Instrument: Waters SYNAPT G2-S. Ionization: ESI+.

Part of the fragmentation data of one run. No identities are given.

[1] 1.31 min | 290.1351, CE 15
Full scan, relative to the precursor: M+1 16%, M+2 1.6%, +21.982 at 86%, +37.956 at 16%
201.9484;1000  118.9212;721  217.9935;705  227.1222;672  152.9829;606  117.0704;590  124.9913;590  118.0861;574  199.0077;574  248.0193;558  145.0626;541  158.0627;541  175.1093;541  160.9674;508  120.0094;492  158.9962;492  190.0910;492  243.1268;492  218.0484;475  127.0517;459  133.9979;459  151.0455;440  153.1019;426  163.0654;426  202.0741;410  212.8682;410  115.9819;406  173.0467;394

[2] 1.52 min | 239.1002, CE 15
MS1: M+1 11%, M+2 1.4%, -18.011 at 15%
196.0972;1000  196.0927;321  194.1190;308  144.0961;254  128.1054;254  144.1058;216  148.0223;198  165.1809;198  149.0103;194  206.0827;191  160.0720;177  134.0591;176  213.1553;172  102.9250;161  208.1415;158  151.0874;150  151.0839;148  177.0435;147  152.9629;143  153.1151;139  239.1008;139  132.0383;121  181.0624;121  179.9544;117  134.9506;114  194.0921;114  211.2585;110  179.9489;107

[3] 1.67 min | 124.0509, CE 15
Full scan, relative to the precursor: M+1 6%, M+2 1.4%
124.0507;1000

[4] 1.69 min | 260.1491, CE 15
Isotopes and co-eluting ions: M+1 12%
131.0020;1000  100.0242;833  173.0651;651  174.0582;651  152.0708;621  148.9604;606  158.1607;606  178.9418;606  151.0314;576  188.1655;545  129.0817;535  205.0023;530  145.1052;515  224.9691;515  131.9207;500  144.1031;500  172.0770;485  165.9655;470  178.0846;455  179.1171;439  110.0698;409  116.0636;409  135.0600;409  180.9824;409  147.0458;394  215.0880;394  133.0724;364  117.0715;348

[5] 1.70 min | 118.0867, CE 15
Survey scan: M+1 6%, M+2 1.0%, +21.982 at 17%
103.0545;1000  118.0846;385

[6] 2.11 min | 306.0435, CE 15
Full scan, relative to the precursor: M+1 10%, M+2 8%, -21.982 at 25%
221.1314;1000  151.0486;930  221.1233;846  186.0508;820  230.0755;794  152.0350;778  174.0474;731  123.0267;718  292.1115;718  157.0611;654  181.0844;628  203.1201;628  103.0533;602  134.0375;602  191.1089;577  107.0857;564  124.0800;564  203.0184;551  288.0847;551  123.0454;538  131.0477;538  162.0900;526  140.0047;513  224.0756;513  104.0571;474  187.1156;474  199.0312;462  233.0894;462

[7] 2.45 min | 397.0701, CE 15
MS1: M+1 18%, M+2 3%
174.0229;1000  221.0777;936  119.0855;617  137.0978;380  222.0845;322  199.0198;307  208.9943;245  205.0875;225  368.6870;225  218.0147;211  227.0015;194  225.1061;194  141.0202;182  147.0820;182  215.1045;179  131.0175;175  189.0552;175  269.1108;175  379.0968;175  219.0527;167  144.0107;166  189.1289;163  192.0275;163  225.0319;163  259.0520;163  310.9488;151  178.0890;147  339.1498;147

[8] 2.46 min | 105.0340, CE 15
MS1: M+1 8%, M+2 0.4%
102.7743;1000

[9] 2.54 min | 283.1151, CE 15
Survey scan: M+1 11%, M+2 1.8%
283.1143;1000  123.0443;80  265.1450;49  120.9970;44  243.3056;39  145.0571;38  152.0462;38  158.0586;36  169.0784;36  153.0219;36  182.1125;34  241.7366;34  184.9908;33  275.6975;32  244.9754;32  183.0150;31  208.1192;30  276.1360;30  266.0114;28  227.8783;28  159.9823;26  169.0885;26  274.2804;26  157.0912;24  189.1278;24  147.0696;22  131.0687;22  135.0939;22

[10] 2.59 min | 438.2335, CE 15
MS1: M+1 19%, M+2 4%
265.1423;1000  263.1209;415  263.1742;269  176.0726;214  235.1587;195  245.0781;191  176.9982;187  266.1399;177  263.1284;172  182.0460;163  205.0611;160  137.0963;152  323.0765;152  369.1175;152  266.1460;151  169.0692;140  264.1229;140  309.1277;140  147.0892;136  192.0674;136  237.0186;136  311.0800;136  438.2364;136  153.0254;132  327.0605;132  158.0027;128  256.0600;128  164.0706;128

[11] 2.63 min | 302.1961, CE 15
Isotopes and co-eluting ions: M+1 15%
302.1940;1000  144.1028;295  119.0887;193  184.0426;132  234.0036;132  130.0663;123  172.9929;119  144.0986;114  173.1030;113  203.0712;113  153.0184;106  131.0874;94  257.2153;94  199.9843;91  244.1266;89  191.9763;87  154.0628;81  122.9749;79  114.0528;79  143.0818;78  145.0507;76  142.0964;74  131.0512;72  201.0861;72  145.1071;70  184.0083;69  129.0721;68  125.0276;66

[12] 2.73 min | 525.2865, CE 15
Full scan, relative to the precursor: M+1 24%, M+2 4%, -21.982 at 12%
525.2832;1000  153.0187;929  504.3346;814  136.0991;743  307.0312;714  369.8354;671  422.0065;671  485.1742;614  487.0328;614  244.1356;586  181.0734;571  225.1042;571  351.1014;571  353.0305;571  343.1843;557  189.0589;486  198.9900;471  333.1031;471  510.2735;471  103.0537;457  136.0731;443  224.9186;443  295.0216;443  166.0600;428  238.0376;428  302.1978;428  174.0149;428  154.0733;414

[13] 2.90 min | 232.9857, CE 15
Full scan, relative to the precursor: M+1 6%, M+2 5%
132.9032;1000  177.1288;1000  111.9874;935  143.0891;918  119.0845;869  214.9744;869  107.0497;853  193.9659;820  113.9596;803  130.0001;705  172.9567;705  166.0981;672  147.0784;652  133.9118;623  151.0066;623  161.0889;594  195.8319;558  145.0641;541  161.1333;541  131.0972;524  153.0137;524  123.1534;508  135.0138;492  160.1279;492  193.1153;492  116.9536;475  199.0779;475  217.1231;475

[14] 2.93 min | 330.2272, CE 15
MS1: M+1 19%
177.0575;1000  330.2233;944  330.2302;861  193.1025;710  188.1992;570  173.1022;542  230.0796;533  162.0240;523  117.0682;505  233.9612;495  130.0660;458  178.9818;450  181.1040;439  123.1160;411  129.0592;411  300.9998;402  163.1119;401  176.9658;380  147.9804;374  188.0387;346  183.1168;338  203.0009;336  167.0845;327  185.0815;327  312.1560;327  183.1119;326  109.1037;325  200.9734;318

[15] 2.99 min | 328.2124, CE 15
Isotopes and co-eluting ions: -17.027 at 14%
328.2126;1000  141.1014;446  136.0596;422  128.0703;310  121.0663;268  163.0415;268  137.0975;263  209.8752;256  168.1094;239  133.1019;235  291.0972;230  203.1044;211  133.0656;207  163.0079;193  164.0097;193  162.0113;188  136.9633;183  165.0913;174  191.1080;174  269.1398;174  155.0877;169  146.0857;164  183.9464;160  154.0789;155  161.0224;155  221.0665;154  209.8675;151  228.0883;150

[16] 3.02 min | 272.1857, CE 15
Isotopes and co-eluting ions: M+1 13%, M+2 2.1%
272.1849;1000  213.1104;823  144.1024;569  129.0814;296  185.0297;263  147.0748;227  130.0659;197  223.8372;177  251.8935;174  182.9894;171  165.0695;164  242.1320;157  214.1159;144  229.1037;144  189.1273;141  153.0725;131  203.0498;121  195.1046;118  109.0504;115  124.0052;115  147.9965;108  119.0185;105  157.0578;105  144.0942;101  147.0802;100  165.0595;98  135.9042;98  144.8766;95

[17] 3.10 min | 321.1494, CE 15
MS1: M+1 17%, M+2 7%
321.1500;1000  258.1586;131  229.0906;122  179.9752;94  145.1020;90  132.0022;75  310.7975;74  296.3041;64  248.1026;59  200.1170;58  162.0094;57  187.9494;56  264.9781;54  219.0926;52  174.9866;51  307.8898;48  167.0374;47  259.9335;47  162.9988;45  256.9705;43  312.9004;43  171.0135;42  291.2950;42  300.1225;42  216.8695;41  242.2169;41  307.1564;41  135.9706;40

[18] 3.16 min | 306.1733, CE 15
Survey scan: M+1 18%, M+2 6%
209.8750;1000  175.9665;436  250.9008;431  210.1056;388  306.1759;346  119.0888;340  145.0672;316  135.0646;282  115.9630;278  208.0061;278  306.1692;262  115.9076;239  303.2414;239  142.8989;230  304.2231;225  227.8847;223  304.1087;220  218.1290;211  271.1990;206  187.8766;196  193.8907;192  102.9747;187  140.8984;187  173.0578;182  160.8155;177  188.0886;172  259.7145;172  161.9961;168

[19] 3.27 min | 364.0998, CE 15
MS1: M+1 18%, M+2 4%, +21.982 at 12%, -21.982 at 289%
148.0753;1000  190.0941;564  179.9137;519  103.0552;504  189.0885;496  105.0697;414  272.9484;398  168.9920;391  147.1202;384  128.0648;382  348.1359;368  299.1110;361  124.0079;346  102.0901;301  175.9952;293  207.0687;271  320.9786;271  131.0834;263  184.9758;248  217.0314;248  140.9878;241  190.9796;241  221.0762;241  355.1357;241  161.0629;233  164.0259;232  128.0591;228  147.0408;226

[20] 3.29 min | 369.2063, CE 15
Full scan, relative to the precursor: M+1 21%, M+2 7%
369.2045;1000  193.1200;63  335.8659;48  366.3187;45  345.9221;45  301.9908;44  330.1140;44  122.0696;39  152.0147;39  341.8386;39  343.9084;39  325.3830;37  158.0934;35  234.0768;34  148.9870;33  188.0406;33  339.7809;31  119.0863;30  226.0562;30  268.2449;30  255.7574;30  344.9109;30  151.1214;29  221.9918;29  109.9910;28  161.0585;28  190.9867;28  192.1121;28

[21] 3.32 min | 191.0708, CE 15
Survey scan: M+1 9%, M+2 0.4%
133.0506;1000  120.0809;921  116.0596;824  132.0815;765  173.1344;745  103.0537;740  128.0031;706  135.0947;706  148.0814;667  154.0533;667  118.0702;647  120.0871;627  149.1098;549  162.0585;451  124.0470;388  132.0535;373  136.0980;373  107.0847;353  117.0706;353  147.1163;353  105.0704;294  115.0568;294  189.0707;294

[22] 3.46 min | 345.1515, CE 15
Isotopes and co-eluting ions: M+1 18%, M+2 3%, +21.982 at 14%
242.1210;1000  170.0250;908  172.0464;755  202.0533;652  243.0775;588  261.0922;541  244.0771;475  199.1273;449  152.0122;418  140.9999;357  270.1171;357  111.0112;347  121.1009;337  150.9156;337  164.1065;337  134.9961;335  173.0992;326  162.0088;316  174.9197;306  218.0452;306  290.9271;306  320.9886;306  132.0097;296  216.0681;296  241.0501;296  244.0835;290  243.0841;289  179.9999;286

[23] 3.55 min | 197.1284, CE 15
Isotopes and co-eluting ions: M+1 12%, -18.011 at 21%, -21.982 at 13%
131.0889;1000  121.0317;629  108.0830;580  165.0711;568  120.0883;481  135.0800;481  171.0811;432  117.0695;407  157.0992;383  175.0082;370  128.0606;358  111.0457;321  113.9631;284  152.0060;259  159.0809;247  155.0007;244  114.9853;235  153.0844;198  102.0618;185  119.0848;185  157.0652;185  172.0883;185  118.0744;173  120.9546;173

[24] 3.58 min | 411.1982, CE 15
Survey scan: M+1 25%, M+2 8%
235.1685;1000  145.1041;179  221.0800;177  220.0159;166  161.0466;153  217.1554;147  175.1173;145  236.1667;143  199.0199;138  222.1673;133  304.0935;124  101.0443;122  190.0618;122  235.1317;110  256.9660;106  120.0776;99  284.0190;99  248.8805;97  320.9406;97  170.9293;90  210.1046;90  236.0067;90  217.1618;85  277.1748;83  288.0958;83  329.0807;83  189.1653;81  204.1548;81

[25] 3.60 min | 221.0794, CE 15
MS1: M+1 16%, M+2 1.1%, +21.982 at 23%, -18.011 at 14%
115.0560;1000  177.0576;981  104.0556;906  177.0234;906  133.0308;830  130.0747;773  161.0599;773  121.0279;679  202.0792;679  147.0464;660  136.9320;623  165.0528;623  121.1006;547  109.0996;509  142.0799;490  190.0636;472  117.0695;434  195.0655;434  129.0672;415  121.1355;377  135.0449;377  192.9621;358  156.0870;340  118.0648;337  103.0390;321  147.9141;316  154.9656;302  105.0690;283

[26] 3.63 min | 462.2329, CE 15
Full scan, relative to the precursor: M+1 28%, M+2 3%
462.2346;1000  289.0685;945  289.0618;199  286.2032;146  126.9476;98  287.0931;96  290.0689;87  376.7812;83  444.2213;80  437.2426;77  287.1134;75  381.9712;75  455.3692;75  328.9251;74  369.1990;69  292.3074;68  227.1272;66  230.1161;66  245.8805;66  429.9634;62  148.0040;59  160.1618;59  326.6604;59  243.0530;57  455.3823;56  243.0804;56  211.1143;53  363.9042;53

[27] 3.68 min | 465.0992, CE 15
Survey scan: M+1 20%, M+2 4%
170.0595;1000  289.0706;954  153.0199;857  231.0289;699  105.0714;524  221.0805;456  154.0195;441  212.0961;404  162.0621;400  293.1737;375  225.0445;342  142.0632;333  195.1206;316  213.0378;308  268.0261;300  452.9510;300  151.1154;283  176.1521;275  369.1974;258  239.0548;250  249.1153;250  289.0615;245  229.1603;241  364.9474;241  298.0511;233  449.1405;233  275.1246;225  174.1371;216

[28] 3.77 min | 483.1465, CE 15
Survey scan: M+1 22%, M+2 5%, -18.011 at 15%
307.1156;1000  465.1336;151  483.1430;135  308.1195;113  483.1528;86  378.8572;41  175.0449;38  379.3639;37  231.1725;31

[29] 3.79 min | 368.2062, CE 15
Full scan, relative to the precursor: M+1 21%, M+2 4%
117.0700;1000  119.0849;840  145.9710;788  161.0947;775  134.1063;638  368.2057;638  107.0857;612  149.0277;587  192.0614;562  193.1224;562  247.1310;513  109.0441;500  234.0892;500  133.9830;438  273.0116;438  143.0889;413  189.0951;413  150.0909;411  119.0903;401  121.0639;387  157.0779;387  104.0617;375  121.0303;374  146.0962;363  215.0702;363  309.1114;363  323.7595;363  183.0021;361

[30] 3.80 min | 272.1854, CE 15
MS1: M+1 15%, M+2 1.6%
119.0850;1000  196.1121;986  229.0961;910  168.0811;855  144.0797;819  190.0087;698  105.0731;652  160.9865;637  170.0620;606  169.0339;591  173.8743;531  174.9862;531  174.0997;516  131.0855;500  167.0771;500  211.0445;500  158.9740;485  200.0721;455  133.9064;437  168.0731;433  129.0748;425  143.0741;414  150.0989;409  146.0593;394  128.8715;364  191.0023;364  155.0607;349  193.9165;349

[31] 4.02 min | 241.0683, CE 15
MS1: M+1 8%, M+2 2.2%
115.0541;1000  198.0663;1000  147.0448;859  160.9905;766  157.0619;734  170.0689;717  128.0761;672  124.0860;669  196.9056;578  172.0860;531  164.0064;484  122.0687;434  156.0965;406  185.0686;406  119.0738;359  195.0670;328  140.0453;297  189.0524;297  143.9735;250  153.0195;250  158.0441;250  173.0606;250  178.0678;234  182.0955;234  183.0912;234  184.0714;234  114.0880;219  128.0526;219

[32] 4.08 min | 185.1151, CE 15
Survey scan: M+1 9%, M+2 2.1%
155.0854;1000  117.0695;852  143.0845;763  177.0233;617  155.0903;520

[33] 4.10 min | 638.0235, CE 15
543.3171;1000  214.0816;913  486.3069;816  159.1152;417  294.1850;369  175.1196;350  336.1880;315  158.0953;291  543.3323;287  180.1165;285  130.0968;267  121.1649;252  227.1146;248  159.0805;245  185.0565;241  117.0688;231  569.8581;226  473.1213;223  570.8671;223  314.3472;219  575.5067;215  620.5950;215  220.1070;212  271.1390;208  579.3267;208  590.9669;208  408.2639;204  560.9903;204

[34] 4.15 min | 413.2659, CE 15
121.1027;1000  259.1213;930  133.1033;842  170.0618;842  193.0131;737  238.1116;649  372.6565;649  413.2646;649  239.0631;636  136.1233;579  147.1126;562  178.8742;562  184.1126;562  237.1478;544  174.0266;542  164.0105;509  219.0447;509  177.9959;491  241.0592;491  120.9746;474  216.9784;474  208.0484;456  236.1692;456  393.2066;456  157.0970;438  329.7577;438  172.1123;421  194.0407;421

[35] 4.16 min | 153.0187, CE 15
115.9634;1000  138.0430;604  103.0536;562  108.0459;375  117.9689;354

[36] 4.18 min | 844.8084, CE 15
116.9135;1000  749.6756;789  708.3295;688  797.4641;672  623.6139;594  651.1362;555  807.3828;555  315.0815;523  707.7283;508  788.5709;484  808.8542;484  510.8925;461  416.7136;453  180.0211;445  738.1512;438  290.1721;430  325.7618;430  495.8759;430  634.8285;422  600.0916;406  635.8137;406  722.5283;406  844.8198;398  787.7812;391  408.8949;383  293.1564;375  403.3250;367  557.2897;367

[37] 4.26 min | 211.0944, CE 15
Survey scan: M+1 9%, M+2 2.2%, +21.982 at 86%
128.0615;1000  134.8955;600  126.0363;520  138.9634;508  130.9563;431  194.0956;415  202.8323;415  165.0717;400  156.0881;369  158.0493;323  167.0826;323  153.0641;308  173.0993;305  113.9666;274  141.0710;246  129.0723;231  151.0085;231  100.9316;215  152.0613;215  199.0517;215

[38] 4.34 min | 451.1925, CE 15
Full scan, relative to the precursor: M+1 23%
275.1601;1000  279.1528;819  194.0497;587  303.0754;576  217.0317;458  360.9999;458  446.7287;458  388.8079;447  277.1785;411  275.1675;410  278.1735;400  435.2247;400  265.1248;388  169.1039;376  216.9911;376  409.0328;364  212.9639;353  373.0283;353  232.0189;341  451.1941;341  189.0528;329  232.0378;329  238.0539;329  389.0870;329  203.0811;317  235.0438;317  409.1619;317  279.1624;309

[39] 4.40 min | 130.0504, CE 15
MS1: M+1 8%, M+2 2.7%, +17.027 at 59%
103.0544;1000  128.0489;285  102.0471;113  105.0622;97  128.0537;90  104.0580;56

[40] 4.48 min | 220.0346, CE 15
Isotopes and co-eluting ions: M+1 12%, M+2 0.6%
118.9197;1000  119.0841;755  103.0555;585  151.0719;585  176.1200;585  162.1254;528  138.9245;490  163.0365;453  107.0680;434  189.0618;433  138.9649;396  117.0703;377  139.0392;377  145.1050;358  133.1020;340  187.1121;340  115.0540;334  151.0079;319  206.0701;283  180.9838;264  207.0297;264

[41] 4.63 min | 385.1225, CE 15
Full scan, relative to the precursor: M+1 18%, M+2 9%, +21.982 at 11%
223.0102;1000  151.0723;940  147.1163;800  251.0012;780  227.0741;740  151.9933;700  227.0299;680  107.0860;660  229.0761;660  239.0647;660  253.0075;620  175.1103;600  226.0595;600  236.9525;600  311.9217;580  373.1360;580  181.0676;580  253.8946;540  279.8388;540  183.1173;520  162.0168;520  310.9648;500  341.2302;500  270.1302;480  288.8454;480  235.0025;460  280.9369;420  218.9625;407

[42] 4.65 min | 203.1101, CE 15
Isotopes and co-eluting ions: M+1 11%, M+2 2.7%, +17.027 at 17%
119.0859;1000  119.1310;983  136.8484;846  131.0487;738  107.0520;692  167.0543;615  115.0576;554  190.1121;539  171.2238;523  144.8940;477  179.9449;446  157.1035;354  102.9426;323  153.9198;323  110.0958;308  191.1955;292  185.8303;289  130.0408;261  145.9789;261  151.9908;261  149.9784;256  177.8777;246  189.1626;246  128.0892;231  174.1077;231  195.2194;231  201.0946;231

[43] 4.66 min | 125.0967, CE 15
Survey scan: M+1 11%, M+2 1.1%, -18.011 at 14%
119.2909;1000

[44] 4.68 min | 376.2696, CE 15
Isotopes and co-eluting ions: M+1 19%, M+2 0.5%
376.2645;1000  134.0960;888  144.1016;870  147.9936;777  247.0509;777  252.8280;758  337.6619;722  137.9787;610  229.9922;592  191.1434;574  113.0259;573  218.0694;537  261.0328;537  291.0084;537  119.0861;518  190.0307;518  179.9987;500  162.0167;481  236.9491;481  237.0397;481  189.9494;462  230.1160;462  259.1548;462  153.9115;452  153.9057;446  230.0696;444  263.1035;444  129.0722;426

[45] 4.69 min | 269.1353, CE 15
150.9160;1000  130.0513;912  134.9180;667  149.0220;649  179.0816;597  225.1494;579  199.0809;491  199.9309;491  174.0221;456  167.9177;421  190.8776;421  231.0486;403  167.9340;402  167.0345;401  132.9082;386  134.0967;386  159.1144;386  173.0131;386  224.0495;386  147.0795;368  130.0648;351  147.0155;351  163.1077;351  165.0217;351  149.0831;350  143.0819;350  144.0796;346  148.9230;333

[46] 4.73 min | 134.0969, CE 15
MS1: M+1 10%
119.0713;1000

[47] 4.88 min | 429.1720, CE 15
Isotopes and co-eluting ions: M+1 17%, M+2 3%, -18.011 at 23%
304.0788;1000  429.1774;632  105.0725;460  232.0576;443  159.1173;408  184.0758;400  367.1299;356  184.0012;339  253.0992;339  151.1138;322  209.0805;313  220.0182;304  171.0361;295  328.2585;295  254.1449;287  311.0653;287  165.0258;278  217.1239;278  142.0668;269  177.0583;261  207.8656;261  352.0864;261  304.0878;260  193.1588;259  141.0216;252  139.9560;243  204.0861;243  277.9216;243

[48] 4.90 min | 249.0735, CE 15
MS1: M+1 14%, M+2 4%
149.9070;1000  132.9045;904  167.9159;539  190.9337;472  150.9166;390  133.9125;211  236.9666;182  163.0785;164  196.0626;164  138.0964;150  210.8503;139  112.0439;136  136.0749;136  106.9418;132  175.1151;132  121.0333;122  214.9505;111  110.9100;107  183.0960;107  244.7748;107  149.1900;100  157.0652;100  171.1954;100  189.9406;100  173.0615;96  135.0909;93  115.0974;86  150.0669;86

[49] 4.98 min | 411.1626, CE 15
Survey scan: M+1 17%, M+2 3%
235.1292;1000  375.4257;934  109.0840;784  248.9070;761  180.0441;715  315.1609;703  141.1020;668  219.1384;646  265.1290;542  134.0051;507  294.8359;496  208.0200;484  213.0142;484  273.1171;473  306.3794;461  178.9359;450  272.2320;450  327.1081;450  220.1212;427  176.9797;404  302.8172;404  348.6908;404  376.7388;404  104.0523;380  234.1548;380  249.8369;380  324.6581;380  359.0591;380

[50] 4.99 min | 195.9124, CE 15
111.0421;1000  141.0020;507  139.0723;406  155.0878;391  163.0880;319  165.0730;290  135.0189;289  153.1263;275  138.9671;203

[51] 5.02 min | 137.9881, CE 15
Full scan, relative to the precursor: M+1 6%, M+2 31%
115.0519;1000  102.9427;917  110.6918;708
